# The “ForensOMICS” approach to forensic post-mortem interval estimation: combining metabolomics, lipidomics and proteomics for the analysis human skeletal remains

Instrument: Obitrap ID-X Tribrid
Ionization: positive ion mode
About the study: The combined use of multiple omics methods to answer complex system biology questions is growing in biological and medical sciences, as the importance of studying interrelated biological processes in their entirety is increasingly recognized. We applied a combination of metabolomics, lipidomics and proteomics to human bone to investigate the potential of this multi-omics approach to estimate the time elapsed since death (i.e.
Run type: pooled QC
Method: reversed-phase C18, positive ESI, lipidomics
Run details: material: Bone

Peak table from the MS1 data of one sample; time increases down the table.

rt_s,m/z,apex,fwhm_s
5,858.099,1.9e6,7
5,821.569,1.7e6,5
5,567.027,7.2e5,3
5,629.469,7.2e5,3
5,902.627,6.7e5,3
5,713.009,6.6e5,4
5,910.123,6.3e5,4
5,945.650,6.1e5,7
5,665.796,5.8e5,4
5,627.102,5.4e5,10
5,710.448,5.2e5,2
5,837.089,5.2e5,4
5,666.466,5.0e5,3
6,800.560,9.9e5,5
6,378.358,8.9e5,3
6,596.378,6.2e5,2
6,599.380,5.5e5,7
12,843.582,1.5e6,2
12,923.637,1.3e6,2
12,865.596,1.1e6,2
12,651.121,9.3e5,4
12,731.458,9.2e5,2
12,815.077,8.1e5,2
12,718.024,8.1e5,2
12,673.495,7.5e5,2
12,753.973,7.5e5,2
12,510.436,7.3e5,2
12,993.748,6.7e5,2
12,523.336,6.6e5,4
12,909.621,6.5e5,2
12,700.556,6.4e5,2
12,797.999,6.2e5,2
12,695.510,5.9e5,3
12,569.069,5.7e5,3
12,717.522,5.6e5,2
12,611.388,5.6e5,2
12,965.717,5.4e5,2
12,598.419,5.3e5,2
12,578.747,5.2e5,2
12,651.986,5.1e5,3
12,946.654,5.1e5,2
34,567.027,6.1e5,4
34,538.010,6.0e5,5
36,627.101,5.8e5,3
43,1080.796,1.6e6,3
43,1168.848,1.5e6,3
43,858.601,1.4e6,5
43,1124.822,1.3e6,3
43,1096.790,1.1e6,3
43,1052.764,1.0e6,3
43,1140.816,9.8e5,4
43,949.721,9.2e5,3
43,817.643,6.7e5,3
43,945.650,5.8e5,3
43,909.621,5.4e5,3
43,1185.847,5.2e5,3
44,466.410,5.3e5,5
56,673.495,6.1e5,11
56,554.393,6.0e5,11
61,651.455,1.1e6,3
61,1096.790,1.0e6,3
61,865.595,9.7e5,5
61,1052.764,8.9e5,3
61,1125.825,8.8e5,3
61,717.522,7.1e5,5
61,1140.817,6.9e5,4
61,775.985,6.3e5,3
61,965.716,5.5e5,4
61,624.957,5.3e5,5
61,909.621,5.3e5,7
62,904.691,1.5e6,5
62,992.744,1.3e6,5
62,1081.800,8.1e5,4
62,949.721,7.7e5,5
62,687.934,5.5e5,4
62,880.112,1.6e6,4
62,1036.770,1.4e6,4
62,860.665,1.2e6,18
62,816.640,1.0e6,6
62,923.637,9.3e5,3
62,1008.739,8.4e5,5
62,1169.851,8.1e5,3
62,793.064,8.1e5,4
62,888.110,7.2e5,2
62,945.651,6.9e5,4
62,695.510,6.7e5,3
62,709.946,6.1e5,5
62,1184.843,6.1e5,3
62,582.037,6.0e5,3
62,567.361,5.7e5,5
63,563.737,9.6e5,5
67,519.377,1.2e6,3
67,771.050,1.2e6,3
67,422.384,9.2e5,4
67,772.613,9.1e5,5
67,753.471,7.9e5,3
67,510.436,7.8e5,4
67,534.387,7.6e5,13
67,887.608,7.0e5,4
67,466.410,7.0e5,4
